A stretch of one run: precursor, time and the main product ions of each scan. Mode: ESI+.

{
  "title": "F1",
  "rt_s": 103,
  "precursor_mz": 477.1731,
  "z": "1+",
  "moz": [63.9471, 63.9509, 111.0418, 189.0521, 190.0589, 205.0470, 206.0508, 250.0815, 263.0890, 429.1520, 430.1548, 444.1749, 445.1762, 477.1735],
  "intensity": [2, 2, 3, 100, 16, 28, 2, 5, 1, 11, 2, 5, 1, 2]
}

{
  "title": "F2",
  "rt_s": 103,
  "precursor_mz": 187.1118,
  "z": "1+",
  "moz": [55.9351, 88.0221, 105.0702, 117.0701, 128.9509, 129.0699, 131.0856, 143.0858, 144.0934, 145.0648, 145.1012, 157.1011, 159.0806, 159.1168, 163.9408, 169.1012, 172.0881, 187.1117],
  "intensity": [8, 7, 7, 10, 5, 6, 16, 8, 8, 17, 32, 5, 13, 35, 5, 15, 10, 100]
}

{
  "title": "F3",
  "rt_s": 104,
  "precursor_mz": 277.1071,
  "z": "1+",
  "moz": [63.9680, 69.0341, 95.0495, 97.0651, 111.0442, 125.0599, 137.0596, 153.0543, 157.1012, 161.0958, 175.1116, 185.0962, 189.0908, 203.1069, 213.0909, 217.0848, 231.1007, 277.1069],
  "intensity": [44, 57, 49, 100, 51, 54, 81, 54, 88, 55, 44, 77, 46, 69, 42, 50, 59, 47]
}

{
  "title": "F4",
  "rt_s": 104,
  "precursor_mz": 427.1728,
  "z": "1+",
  "moz": [60.0722, 98.9720, 247.1301, 265.1413, 296.9520, 358.2857, 409.1852, 423.7772],
  "intensity": [71, 76, 81, 100, 79, 70, 83, 74]
}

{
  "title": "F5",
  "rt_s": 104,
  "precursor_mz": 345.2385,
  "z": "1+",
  "moz": [55.0548, 69.0704, 96.0811, 101.0599, 114.0915, 115.0757, 115.0948, 132.1019, 137.0596, 195.1494, 209.1643, 214.1437, 227.1752, 228.1593, 229.1625, 245.1857, 327.2276, 328.2304],
  "intensity": [3, 3, 6, 2, 100, 4, 3, 17, 7, 2, 2, 3, 8, 58, 4, 16, 22, 2]
}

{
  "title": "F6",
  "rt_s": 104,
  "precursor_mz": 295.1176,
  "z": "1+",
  "moz": [63.9065, 95.0497, 123.0441, 137.0596, 145.1010, 157.1012, 159.1169, 161.0961, 163.0749, 165.0905, 175.1116, 185.0963, 187.1117, 189.0911, 203.1066, 213.0910, 231.1015, 295.1180],
  "intensity": [39, 41, 28, 42, 27, 49, 36, 28, 30, 26, 78, 42, 29, 35, 100, 30, 84, 39]
}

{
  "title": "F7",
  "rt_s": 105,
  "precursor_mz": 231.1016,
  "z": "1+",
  "moz": [105.0702, 119.0857, 129.0700, 142.0777, 143.0856, 145.1010, 147.0802, 157.1011, 161.0959, 171.0803, 175.1116, 185.0961, 185.1318, 187.1117, 189.0909, 203.1065, 213.0911, 231.1016],
  "intensity": [18, 16, 19, 29, 27, 21, 47, 64, 27, 24, 36, 100, 18, 33, 23, 37, 31, 76]
}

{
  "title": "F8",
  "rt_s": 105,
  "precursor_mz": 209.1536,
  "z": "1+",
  "moz": [83.0496, 95.0858, 97.1014, 99.0807, 107.0858, 109.1014, 121.1013, 125.0962, 135.0804, 149.0960, 149.1324, 151.1116, 153.0908, 163.1478, 173.1324, 191.1429, 203.9381, 209.1534],
  "intensity": [18, 18, 17, 17, 47, 19, 33, 100, 17, 73, 25, 51, 31, 28, 18, 34, 25, 54]
}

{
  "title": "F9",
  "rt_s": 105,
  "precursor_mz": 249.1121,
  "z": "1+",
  "moz": [105.0703, 119.0857, 129.0698, 131.0854, 143.0858, 145.1010, 157.1009, 159.0804, 161.0960, 171.0801, 175.1117, 185.0960, 187.0755, 189.0908, 203.1066, 204.0780, 231.1017, 249.1119],
  "intensity": [26, 26, 20, 33, 22, 22, 38, 55, 52, 24, 36, 35, 40, 38, 42, 21, 41, 100]
}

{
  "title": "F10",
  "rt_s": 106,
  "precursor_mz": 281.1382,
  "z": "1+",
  "moz": [81.0702, 85.0288, 93.0702, 109.0650, 121.0649, 121.1013, 131.0855, 133.1011, 147.0803, 159.0804, 161.1322, 173.1324, 175.0754, 189.1271, 217.1222, 235.1329, 263.1275, 281.1380],
  "intensity": [34, 42, 33, 100, 54, 78, 53, 36, 51, 35, 34, 39, 36, 60, 55, 35, 36, 49]
}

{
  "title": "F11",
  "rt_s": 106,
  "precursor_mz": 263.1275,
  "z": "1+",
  "moz": [109.0650, 121.1013, 131.0855, 147.0803, 159.0803, 161.0596, 161.0960, 171.1166, 173.0960, 175.0752, 177.0906, 185.0958, 187.1115, 189.1272, 199.1115, 217.1220, 245.1168, 263.1274],
  "intensity": [37, 24, 60, 39, 83, 22, 80, 26, 30, 22, 24, 29, 100, 61, 53, 30, 21, 66]
}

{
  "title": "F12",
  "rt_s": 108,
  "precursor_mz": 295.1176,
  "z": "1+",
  "moz": [95.0493, 123.0441, 137.0596, 145.1011, 157.1011, 159.1170, 161.0960, 163.0754, 165.0911, 175.1119, 185.0959, 187.1114, 189.0910, 203.1064, 213.0914, 231.1017, 234.9876, 295.1172],
  "intensity": [38, 27, 43, 25, 51, 31, 33, 27, 25, 74, 52, 32, 34, 100, 30, 82, 34, 37]
}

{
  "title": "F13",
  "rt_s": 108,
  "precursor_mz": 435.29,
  "moz": [64.0057, 435.2938],
  "intensity": [2, 100]
}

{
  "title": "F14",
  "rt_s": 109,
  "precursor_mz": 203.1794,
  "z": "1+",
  "moz": [69.0705, 81.0704, 93.0703, 95.0859, 105.0701, 107.0858, 109.1014, 119.0857, 121.1013, 123.1170, 133.1012, 146.1043, 147.1168, 148.1201, 160.1212, 161.0959, 161.1325, 203.1795],
  "intensity": [12, 19, 9, 45, 50, 23, 33, 47, 21, 10, 48, 10, 100, 8, 8, 11, 28, 80]
}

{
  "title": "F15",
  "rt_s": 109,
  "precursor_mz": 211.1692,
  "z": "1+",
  "moz": [69.0705, 81.0704, 83.0496, 85.0288, 93.0703, 95.0859, 107.0858, 109.1014, 111.0807, 119.0856, 121.1013, 135.1168, 137.0960, 149.1324, 155.1065, 175.1482, 193.1587, 211.1691],
  "intensity": [40, 30, 35, 62, 30, 100, 34, 96, 27, 36, 82, 39, 55, 33, 79, 46, 58, 47]
}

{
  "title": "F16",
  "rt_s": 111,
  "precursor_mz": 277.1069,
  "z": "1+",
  "moz": [63.9174, 69.0341, 95.0495, 97.0652, 105.0702, 109.0650, 111.0442, 123.0440, 125.0598, 137.0596, 153.0548, 157.1007, 161.0963, 175.1118, 185.0960, 203.1067, 213.0908, 231.1016],
  "intensity": [57, 83, 73, 100, 46, 46, 55, 44, 55, 88, 59, 71, 45, 48, 83, 59, 47, 70]
}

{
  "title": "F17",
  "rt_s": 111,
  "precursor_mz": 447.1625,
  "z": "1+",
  "moz": [189.0521, 190.0557, 205.0468, 235.0576, 250.0809, 251.0854, 447.1627],
  "intensity": [49, 3, 8, 6, 100, 10, 12]
}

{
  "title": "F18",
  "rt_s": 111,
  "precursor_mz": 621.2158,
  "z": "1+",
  "moz": [185.0420, 205.0471, 217.0483, 218.0545, 219.0624, 232.0704, 233.0763, 245.0787, 249.0732, 327.1050, 381.1155, 382.1193, 393.1144, 395.1311, 396.1371, 459.1625, 460.1649, 621.2117],
  "intensity": [5, 50, 4, 3, 7, 100, 12, 5, 22, 21, 75, 6, 6, 93, 8, 42, 5, 8]
}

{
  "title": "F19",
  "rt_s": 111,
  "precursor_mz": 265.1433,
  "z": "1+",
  "moz": [63.9061, 93.0701, 97.0649, 105.0700, 121.0648, 131.0853, 133.1012, 145.0644, 145.1013, 159.0804, 159.1167, 161.0956, 173.0960, 173.1324, 201.1272, 205.0856, 219.1374, 247.1324],
  "intensity": [41, 20, 22, 45, 18, 78, 18, 30, 22, 49, 32, 36, 18, 100, 43, 24, 37, 29]
}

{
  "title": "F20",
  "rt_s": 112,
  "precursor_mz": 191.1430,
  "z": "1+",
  "moz": [81.0703, 95.0859, 103.0546, 105.0701, 107.0857, 121.0649, 121.1013, 131.0490, 131.0854, 133.1011, 135.0803, 145.1009, 147.1167, 149.0960, 149.1325, 163.0751, 173.1323, 191.1428],
  "intensity": [20, 25, 18, 22, 55, 35, 46, 21, 31, 40, 30, 25, 18, 38, 23, 29, 54, 100]
}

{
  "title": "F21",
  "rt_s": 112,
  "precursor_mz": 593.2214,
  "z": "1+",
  "moz": [123.0438, 137.0596, 175.0363, 185.0415, 189.0523, 219.0629, 234.0859, 235.0904, 247.0938, 351.1047, 352.1087, 363.1046, 365.1201, 366.1198, 381.1134, 431.1677, 432.1696, 593.2205],
  "intensity": [5, 20, 16, 2, 2, 20, 100, 8, 2, 45, 2, 3, 41, 4, 4, 43, 5, 24]
}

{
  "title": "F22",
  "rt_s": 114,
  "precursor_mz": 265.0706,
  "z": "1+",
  "moz": [53.0393, 69.0341, 71.0497, 81.0340, 82.0373, 85.0289, 95.0494, 97.0287, 99.0444, 109.0287, 110.0320, 121.0285, 122.0318, 127.0390, 131.0856, 139.0390, 161.0959, 265.0702],
  "intensity": [3, 14, 3, 76, 3, 2, 3, 4, 6, 35, 1, 100, 5, 4, 1, 9, 1, 10]
}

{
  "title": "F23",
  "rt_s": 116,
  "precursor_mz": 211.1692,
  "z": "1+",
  "moz": [69.0704, 81.0703, 83.0496, 85.0289, 93.0703, 95.0859, 107.0858, 109.1014, 111.0806, 119.0856, 121.1013, 133.1011, 135.1168, 137.0960, 155.1065, 175.1480, 193.1587, 211.1694],
  "intensity": [38, 34, 38, 69, 32, 100, 37, 100, 32, 41, 84, 36, 47, 65, 93, 47, 58, 51]
}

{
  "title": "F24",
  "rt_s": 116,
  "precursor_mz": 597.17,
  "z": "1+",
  "moz": [57.0343, 61.0291, 63.9513, 63.9550, 71.0497, 72.0530, 73.0289, 85.0289, 86.0322, 91.0393, 97.0288, 129.0549, 287.0547, 288.0582, 289.0604, 330.0698],
  "intensity": [4, 3, 6, 2, 26, 4, 1, 31, 7, 3, 2, 3, 100, 100, 27, 1]
}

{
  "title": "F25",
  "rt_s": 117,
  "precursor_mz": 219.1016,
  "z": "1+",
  "moz": [81.0703, 93.0702, 95.0859, 105.0701, 107.0857, 119.0856, 131.0855, 133.1012, 145.1011, 157.0645, 159.0805, 159.1167, 161.1323, 174.0674, 189.0909, 201.0909, 201.1637, 219.1017],
  "intensity": [18, 20, 19, 21, 19, 20, 43, 19, 41, 19, 35, 39, 20, 46, 100, 42, 27, 44]
}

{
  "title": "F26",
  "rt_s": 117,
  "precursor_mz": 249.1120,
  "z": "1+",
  "moz": [129.0700, 131.0856, 143.0854, 145.0646, 157.0647, 159.0803, 161.0960, 170.0723, 171.0801, 173.0596, 187.0752, 189.0909, 199.0752, 203.1432, 204.0779, 216.0778, 231.1014, 249.1119],
  "intensity": [20, 37, 12, 7, 17, 78, 31, 7, 17, 7, 57, 31, 10, 8, 33, 12, 24, 100]
}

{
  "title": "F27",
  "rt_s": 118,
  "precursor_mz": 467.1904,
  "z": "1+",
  "moz": [61.0291, 85.0289, 91.0395, 97.0294, 114.0915, 167.0711, 185.0423, 203.0520, 243.1353, 244.1405, 287.1261, 303.0490, 304.0524, 305.0565, 305.1356, 306.1392, 467.1887],
  "intensity": [1, 2, 2, 1, 8, 1, 2, 2, 19, 2, 7, 11, 19, 10, 100, 11, 66]
}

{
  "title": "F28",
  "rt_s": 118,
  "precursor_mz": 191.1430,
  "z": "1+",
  "moz": [69.0341, 69.0705, 81.0704, 95.0495, 95.0859, 107.0858, 121.0650, 121.1013, 131.0855, 133.1012, 135.0804, 135.1168, 147.1167, 149.0960, 149.1324, 163.1480, 173.1324, 191.1429],
  "intensity": [10, 12, 9, 10, 15, 30, 12, 26, 11, 13, 13, 10, 16, 57, 12, 10, 26, 100]
}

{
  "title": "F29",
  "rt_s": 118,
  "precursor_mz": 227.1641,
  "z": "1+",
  "moz": [69.0341, 69.0705, 71.0497, 81.0703, 83.0496, 93.0702, 95.0859, 97.1015, 107.0858, 109.1014, 121.1012, 125.0962, 149.0959, 151.1118, 153.0909, 163.1481, 173.1324, 209.1534],
  "intensity": [24, 17, 14, 19, 19, 18, 20, 13, 43, 16, 17, 100, 14, 13, 21, 12, 12, 18]
}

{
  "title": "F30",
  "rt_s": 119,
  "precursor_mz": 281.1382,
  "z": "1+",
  "moz": [69.0340, 69.0704, 107.0858, 109.0650, 111.0443, 121.0650, 123.0806, 131.0855, 147.0803, 151.0753, 159.0804, 161.1323, 171.1167, 173.1323, 175.0753, 189.1273, 199.1116, 217.1223],
  "intensity": [31, 31, 51, 43, 80, 31, 28, 33, 36, 65, 80, 42, 50, 46, 75, 100, 44, 73]
}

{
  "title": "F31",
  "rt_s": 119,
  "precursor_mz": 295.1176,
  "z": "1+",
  "moz": [95.0495, 119.0856, 137.0597, 145.0646, 147.0803, 147.1165, 157.1010, 159.1168, 161.0959, 163.0751, 175.1116, 185.0961, 187.1113, 189.0909, 203.1065, 213.0909, 221.1167, 231.1016],
  "intensity": [21, 24, 26, 51, 28, 19, 39, 30, 30, 30, 100, 43, 33, 23, 96, 25, 21, 80]
}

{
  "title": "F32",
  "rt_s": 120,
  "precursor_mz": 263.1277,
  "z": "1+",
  "moz": [69.0705, 81.0704, 97.0652, 109.0650, 119.0492, 121.0650, 127.0755, 131.0856, 137.0597, 147.0805, 159.0804, 161.1324, 171.1165, 175.0754, 175.1120, 189.1272, 217.1223, 263.1279],
  "intensity": [24, 40, 59, 74, 23, 36, 33, 100, 26, 42, 45, 31, 31, 27, 27, 58, 43, 42]
}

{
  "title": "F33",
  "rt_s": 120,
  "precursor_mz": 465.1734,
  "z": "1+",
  "moz": [69.0340, 85.0289, 114.0913, 127.0393, 161.0598, 167.0708, 187.1485, 189.0908, 207.1018, 303.0497, 303.1188, 304.0535, 465.1730],
  "intensity": [1, 3, 1, 1, 3, 1, 1, 4, 1, 24, 3, 3, 100]
}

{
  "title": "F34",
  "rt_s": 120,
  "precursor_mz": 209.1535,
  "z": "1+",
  "moz": [83.0496, 95.0859, 97.1015, 107.0858, 109.1013, 121.1012, 125.0961, 133.1012, 135.0805, 149.0961, 149.1323, 151.1116, 153.0908, 163.1481, 173.1326, 191.1430, 203.9387, 209.1533],
  "intensity": [23, 20, 24, 40, 27, 32, 100, 21, 18, 47, 26, 48, 29, 27, 17, 39, 17, 50]
}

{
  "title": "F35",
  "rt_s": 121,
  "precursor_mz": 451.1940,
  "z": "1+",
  "moz": [63.8899, 185.0420, 271.1295, 289.1408, 290.1448, 451.1938],
  "intensity": [3, 3, 1, 20, 2, 100]
}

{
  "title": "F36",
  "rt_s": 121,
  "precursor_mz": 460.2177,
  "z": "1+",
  "moz": [81.0704, 85.0289, 97.0287, 109.0650, 114.0915, 127.0389, 127.0757, 131.0856, 159.0801, 161.1327, 163.1479, 171.1169, 175.0756, 189.1275, 217.1226, 245.1174, 263.1277, 264.1310],
  "intensity": [9, 21, 8, 9, 7, 5, 6, 11, 12, 7, 6, 6, 7, 13, 18, 10, 100, 10]
}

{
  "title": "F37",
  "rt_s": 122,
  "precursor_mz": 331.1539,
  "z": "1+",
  "moz": [91.0545, 119.0492, 137.0597, 149.0597, 151.0752, 157.0645, 161.0596, 163.0753, 189.0910, 195.0802, 221.0601, 223.0754, 225.0911, 227.1065, 253.0860, 253.1222, 255.1013, 285.1112],
  "intensity": [15, 17, 94, 19, 100, 17, 16, 33, 29, 22, 17, 18, 14, 63, 26, 30, 34, 20]
}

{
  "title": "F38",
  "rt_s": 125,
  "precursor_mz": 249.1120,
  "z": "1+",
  "moz": [129.0700, 131.0855, 143.0854, 145.0647, 157.0647, 159.0803, 161.0959, 170.0722, 171.0801, 187.0752, 189.0909, 199.0751, 204.0779, 205.0842, 216.0780, 221.1168, 231.1014, 249.1119],
  "intensity": [21, 33, 10, 7, 18, 77, 26, 7, 19, 57, 29, 10, 35, 7, 12, 8, 23, 100]
}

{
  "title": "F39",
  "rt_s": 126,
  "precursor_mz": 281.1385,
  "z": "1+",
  "moz": [93.0703, 97.0651, 105.0702, 109.0651, 119.0860, 121.0648, 133.1012, 147.0804, 147.1167, 151.1116, 161.0599, 161.1324, 171.1167, 175.0752, 179.0703, 189.1275, 217.1223, 235.1330],
  "intensity": [24, 36, 30, 100, 25, 23, 27, 53, 34, 39, 24, 46, 38, 47, 25, 71, 54, 23]
}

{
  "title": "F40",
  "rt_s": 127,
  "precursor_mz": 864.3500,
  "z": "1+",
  "moz": [176.0448, 249.1130, 428.1415, 443.1689, 444.1713, 445.1736, 471.4846, 573.0773],
  "intensity": [2, 12, 3, 100, 39, 3, 2, 3]
}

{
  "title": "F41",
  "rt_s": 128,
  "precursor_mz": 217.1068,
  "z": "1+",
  "moz": [55.0550, 83.0496, 83.0860, 85.0653, 87.0445, 89.0238, 89.0602, 101.0601, 111.0444, 113.0601, 127.0754, 129.0548, 155.0703, 156.0737, 173.0809, 174.0841, 199.0970, 217.1068],
  "intensity": [9, 18, 3, 5, 4, 5, 9, 15, 66, 3, 7, 7, 100, 7, 43, 3, 3, 21]
}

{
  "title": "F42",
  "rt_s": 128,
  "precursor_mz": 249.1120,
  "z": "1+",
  "moz": [63.9971, 129.0699, 131.0855, 143.0854, 144.0570, 145.0650, 157.0647, 159.0803, 161.0958, 169.0764, 171.0799, 187.0752, 189.0910, 199.0753, 204.0779, 216.0780, 231.1014, 249.1119],
  "intensity": [12, 20, 32, 10, 9, 8, 17, 73, 21, 7, 17, 53, 27, 9, 34, 12, 19, 100]
}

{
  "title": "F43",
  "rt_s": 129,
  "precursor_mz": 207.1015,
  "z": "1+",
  "moz": [107.0856, 121.0650, 133.0647, 147.0802, 149.0955, 151.0750, 161.0594, 161.0959, 163.0750, 175.0751, 176.0830, 177.0550, 177.0882, 184.9693, 189.0902, 189.1274, 192.0778, 207.1013],
  "intensity": [2, 2, 4, 4, 3, 5, 15, 2, 2, 6, 100, 3, 10, 3, 2, 2, 8, 25]
}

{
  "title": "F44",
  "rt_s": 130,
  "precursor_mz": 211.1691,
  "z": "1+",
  "moz": [69.0704, 81.0703, 83.0496, 85.0288, 93.0702, 95.0858, 107.0858, 109.1013, 111.0805, 119.0856, 121.1012, 135.1167, 137.0960, 149.1322, 155.1064, 175.1479, 193.1586, 211.1689],
  "intensity": [46, 32, 39, 61, 34, 100, 35, 100, 29, 41, 77, 41, 53, 32, 77, 48, 47, 57]
}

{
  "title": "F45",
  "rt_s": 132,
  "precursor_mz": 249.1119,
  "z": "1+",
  "moz": [64.0257, 129.0699, 131.0854, 143.0853, 144.0566, 157.0648, 159.0802, 161.0959, 170.0720, 171.0800, 173.0593, 187.0751, 189.0906, 199.0746, 204.0778, 216.0780, 231.1013, 249.1117],
  "intensity": [8, 22, 35, 11, 8, 17, 82, 29, 9, 17, 10, 55, 32, 9, 38, 12, 20, 100]
}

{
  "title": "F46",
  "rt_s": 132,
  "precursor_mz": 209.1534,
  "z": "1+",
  "moz": [69.0340, 81.0339, 95.0494, 95.0858, 107.0857, 109.0649, 121.1012, 123.0805, 123.1167, 125.0960, 149.0960, 149.1323, 151.1115, 165.1272, 166.1306, 191.1429, 203.9381, 209.1533],
  "intensity": [10, 10, 7, 9, 15, 9, 15, 9, 7, 6, 14, 10, 16, 100, 7, 9, 6, 24]
}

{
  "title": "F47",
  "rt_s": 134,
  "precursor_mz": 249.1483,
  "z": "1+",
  "moz": [69.0704, 95.0859, 97.0651, 107.0857, 119.0856, 121.1013, 131.0854, 135.0803, 143.0854, 145.1010, 159.0803, 161.0959, 161.1322, 175.1479, 187.0752, 189.0909, 203.1428, 249.1483],
  "intensity": [17, 18, 42, 54, 16, 12, 17, 17, 14, 42, 25, 60, 16, 24, 17, 14, 68, 100]
}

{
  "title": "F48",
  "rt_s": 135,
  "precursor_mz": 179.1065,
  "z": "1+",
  "moz": [63.9875, 91.0544, 93.0702, 95.0495, 105.0701, 107.0857, 109.1015, 119.0854, 121.0650, 123.0440, 133.1011, 134.1047, 134.9561, 135.1167, 137.0594, 151.1114, 161.0959, 179.1065],
  "intensity": [4, 4, 12, 2, 8, 30, 2, 4, 5, 2, 53, 3, 5, 4, 3, 3, 26, 100]
}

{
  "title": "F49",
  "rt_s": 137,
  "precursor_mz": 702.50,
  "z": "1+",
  "moz": [701.4929, 702.4959],
  "intensity": [100, 88]
}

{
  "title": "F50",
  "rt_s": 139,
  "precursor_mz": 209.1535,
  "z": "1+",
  "moz": [69.0704, 95.0494, 95.0858, 99.0443, 107.0857, 121.0648, 121.1012, 125.0961, 133.1011, 149.0596, 149.0960, 149.1323, 151.1115, 153.0908, 165.1272, 173.1323, 191.1427, 209.1525],
  "intensity": [9, 100, 13, 27, 20, 12, 17, 9, 13, 14, 9, 14, 53, 37, 15, 12, 19, 11]
}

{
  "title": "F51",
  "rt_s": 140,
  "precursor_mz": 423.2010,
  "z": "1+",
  "moz": [107.0493, 114.0918, 131.0491, 133.0647, 137.0599, 151.0746, 153.0546, 159.0804, 161.0594, 163.0751, 167.0701, 168.0763, 175.0753, 181.0856, 187.0752, 193.0858, 201.0907, 219.1017],
  "intensity": [7, 3, 6, 5, 3, 3, 3, 2, 8, 10, 100, 11, 3, 4, 4, 11, 2, 3]
}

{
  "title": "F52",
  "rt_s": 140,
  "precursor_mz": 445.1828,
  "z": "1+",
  "moz": [63.9320, 63.9358, 63.9385, 92.0841, 114.0915, 189.0520, 190.0573, 430.1595, 445.1832],
  "intensity": [12, 18, 3, 2, 3, 45, 15, 3, 100]
}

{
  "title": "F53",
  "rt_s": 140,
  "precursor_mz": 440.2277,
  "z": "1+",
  "moz": [64.0266, 107.0494, 131.0493, 133.0647, 137.0595, 145.0648, 151.0753, 161.0598, 163.0753, 167.0702, 168.0735, 181.0858, 187.0746, 193.0858, 201.0906, 219.1009, 233.1170, 237.1107],
  "intensity": [3, 5, 5, 2, 2, 2, 3, 8, 14, 100, 6, 5, 3, 19, 4, 3, 4, 2]
}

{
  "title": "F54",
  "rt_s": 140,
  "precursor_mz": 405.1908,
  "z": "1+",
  "moz": [105.0701, 107.0494, 131.0492, 133.0648, 137.0597, 145.0646, 151.0752, 161.0596, 163.0753, 164.0787, 167.0701, 168.0735, 175.0752, 181.0858, 187.0753, 193.0858, 194.0893, 219.1016],
  "intensity": [3, 8, 8, 6, 2, 2, 3, 10, 12, 2, 100, 17, 2, 4, 2, 14, 3, 2]
}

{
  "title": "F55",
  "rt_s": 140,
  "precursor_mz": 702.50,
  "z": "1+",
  "moz": [63.9204, 63.9238, 702.4959],
  "intensity": [4, 1, 100]
}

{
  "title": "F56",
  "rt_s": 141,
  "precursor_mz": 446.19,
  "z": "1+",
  "moz": [57.9819, 93.8976, 114.0914, 151.0392, 167.0702, 175.0349, 185.1533, 189.0519, 190.0571, 249.1482, 294.1368, 322.2458, 430.1590, 446.1858],
  "intensity": [3, 3, 43, 7, 5, 4, 3, 33, 19, 5, 4, 3, 13, 100]
}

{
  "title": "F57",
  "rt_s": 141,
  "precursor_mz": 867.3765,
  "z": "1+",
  "moz": [189.0520, 190.0573, 429.1503, 430.1576, 444.1755, 445.1829, 446.1860],
  "intensity": [19, 3, 2, 2, 2, 100, 14]
}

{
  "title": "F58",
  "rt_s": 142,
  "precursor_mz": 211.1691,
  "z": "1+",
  "moz": [69.0704, 81.0703, 83.0495, 95.0858, 107.0857, 109.0650, 109.1013, 119.0855, 121.1012, 123.0804, 123.1168, 133.1011, 135.1167, 137.0959, 151.1116, 151.1479, 175.1479, 193.1585],
  "intensity": [14, 16, 12, 32, 19, 12, 100, 20, 11, 12, 11, 19, 74, 18, 10, 15, 17, 12]
}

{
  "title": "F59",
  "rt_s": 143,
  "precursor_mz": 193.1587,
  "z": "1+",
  "moz": [69.0705, 81.0704, 83.0496, 83.0860, 95.0859, 107.0858, 109.0650, 109.1014, 119.0857, 121.1012, 123.0805, 133.1011, 135.1168, 137.0960, 149.1324, 151.1117, 175.1480, 193.1586],
  "intensity": [16, 21, 22, 16, 44, 32, 15, 74, 44, 30, 29, 35, 100, 28, 20, 12, 44, 74]
}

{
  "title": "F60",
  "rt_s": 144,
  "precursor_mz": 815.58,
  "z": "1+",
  "moz": [814.5794, 815.5828],
  "intensity": [96, 100]
}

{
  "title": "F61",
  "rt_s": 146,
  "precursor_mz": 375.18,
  "moz": [103.0543, 107.0493, 131.0492, 133.0647, 135.0805, 137.0596, 138.0632, 151.0754, 161.0596, 163.0752, 167.0701, 168.0737, 175.0755, 177.0909, 187.0753, 193.0859, 219.1018, 233.0962],
  "intensity": [4, 6, 19, 6, 6, 100, 4, 8, 3, 34, 48, 3, 6, 3, 3, 6, 2, 2]
}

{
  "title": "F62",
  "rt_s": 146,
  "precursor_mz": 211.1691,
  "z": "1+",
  "moz": [55.0549, 69.0705, 81.0704, 83.0498, 95.0860, 107.0859, 109.0651, 109.1015, 119.0858, 123.0807, 123.1169, 133.1011, 135.1169, 137.0961, 151.1114, 151.1478, 175.1483, 193.1586],
  "intensity": [9, 14, 14, 13, 33, 16, 12, 100, 20, 12, 10, 15, 68, 19, 12, 15, 13, 11]
}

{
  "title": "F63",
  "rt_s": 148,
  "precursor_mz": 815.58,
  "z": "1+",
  "moz": [64.0447, 64.0483, 78.8771, 121.9096, 420.8855, 632.9171, 815.5798],
  "intensity": [7, 1, 1, 1, 1, 1, 100]
}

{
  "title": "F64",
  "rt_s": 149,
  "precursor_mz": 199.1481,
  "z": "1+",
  "moz": [55.0549, 69.0704, 74.0970, 93.0702, 105.0701, 107.0858, 119.0856, 128.9507, 129.0699, 142.0774, 143.0854, 156.0932, 157.1010, 158.1044, 170.1087, 171.1166, 184.1246, 199.1480],
  "intensity": [4, 8, 3, 3, 6, 3, 3, 3, 4, 6, 27, 3, 76, 6, 4, 16, 4, 100]
}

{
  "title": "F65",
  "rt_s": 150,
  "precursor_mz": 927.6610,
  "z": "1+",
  "moz": [927.6604],
  "intensity": [100]
}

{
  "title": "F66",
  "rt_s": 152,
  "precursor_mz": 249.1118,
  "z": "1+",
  "moz": [81.0339, 105.0336, 129.0698, 131.0854, 143.0853, 157.0646, 159.0802, 161.0958, 171.0800, 187.0750, 189.0907, 199.0750, 204.0777, 205.0838, 216.0777, 221.1166, 231.1011, 249.1116],
  "intensity": [15, 12, 22, 30, 9, 16, 77, 24, 17, 56, 31, 10, 35, 9, 11, 7, 21, 100]
}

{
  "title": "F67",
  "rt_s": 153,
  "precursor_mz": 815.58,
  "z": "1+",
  "moz": [91.9559, 557.5487, 815.5797],
  "intensity": [1, 1, 100]
}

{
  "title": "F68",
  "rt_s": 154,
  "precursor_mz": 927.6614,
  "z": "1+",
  "moz": [927.6611],
  "intensity": [100]
}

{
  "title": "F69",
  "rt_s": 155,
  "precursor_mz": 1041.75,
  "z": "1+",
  "moz": [1040.7455, 1041.7478],
  "intensity": [87, 100]
}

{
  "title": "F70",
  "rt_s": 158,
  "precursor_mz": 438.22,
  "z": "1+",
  "moz": [114.0914, 201.0366, 203.0523, 204.0557, 205.0567, 257.1507, 258.1550, 259.1677, 261.1821, 419.2043, 421.2194, 438.2174],
  "intensity": [7, 2, 100, 12, 2, 6, 2, 3, 8, 2, 3, 48]
}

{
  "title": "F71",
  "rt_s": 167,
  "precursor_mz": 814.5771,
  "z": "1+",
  "moz": [64.0357, 114.0915, 228.1584, 814.5760],
  "intensity": [15, 4, 1, 100]
}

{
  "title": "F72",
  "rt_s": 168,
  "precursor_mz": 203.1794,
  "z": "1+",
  "moz": [69.0703, 81.0703, 84.9599, 95.0857, 105.0700, 107.0857, 109.1012, 119.0855, 121.1009, 133.1009, 147.1165, 157.1010, 161.0957, 161.1322, 175.1122, 175.1477, 185.0956, 203.1790],
  "intensity": [28, 29, 23, 59, 47, 36, 39, 87, 18, 78, 94, 23, 43, 41, 17, 41, 18, 100]
}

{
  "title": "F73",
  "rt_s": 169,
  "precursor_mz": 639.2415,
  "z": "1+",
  "moz": [114.0914, 189.0517, 205.0467, 363.1177, 365.1361, 379.1140, 382.1376, 383.1448, 394.1377, 397.1263, 411.1379, 412.1476, 413.1525, 425.1530, 427.1331, 442.1588, 532.8881, 639.2389],
  "intensity": [20, 6, 21, 7, 6, 6, 26, 14, 31, 28, 5, 100, 20, 6, 4, 4, 4, 23]
}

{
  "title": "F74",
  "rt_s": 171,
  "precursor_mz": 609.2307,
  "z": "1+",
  "moz": [114.0911, 234.0853, 363.1209, 367.1156, 379.1137, 380.1226, 381.1296, 382.1376, 383.1440, 394.1382, 394.1865, 395.1419, 397.1255, 398.1305, 411.1420, 412.1482, 413.1518, 609.2294],
  "intensity": [16, 7, 3, 4, 12, 2, 8, 27, 9, 31, 3, 3, 25, 3, 3, 100, 9, 18]
}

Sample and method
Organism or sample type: Euphorbiaceae
Acquired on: Q-Exactive Plus
Preparation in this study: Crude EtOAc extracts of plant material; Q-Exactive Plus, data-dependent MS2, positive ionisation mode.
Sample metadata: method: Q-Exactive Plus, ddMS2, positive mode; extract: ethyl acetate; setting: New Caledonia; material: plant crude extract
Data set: New Caledonian Euphorbiaceae part1
Repository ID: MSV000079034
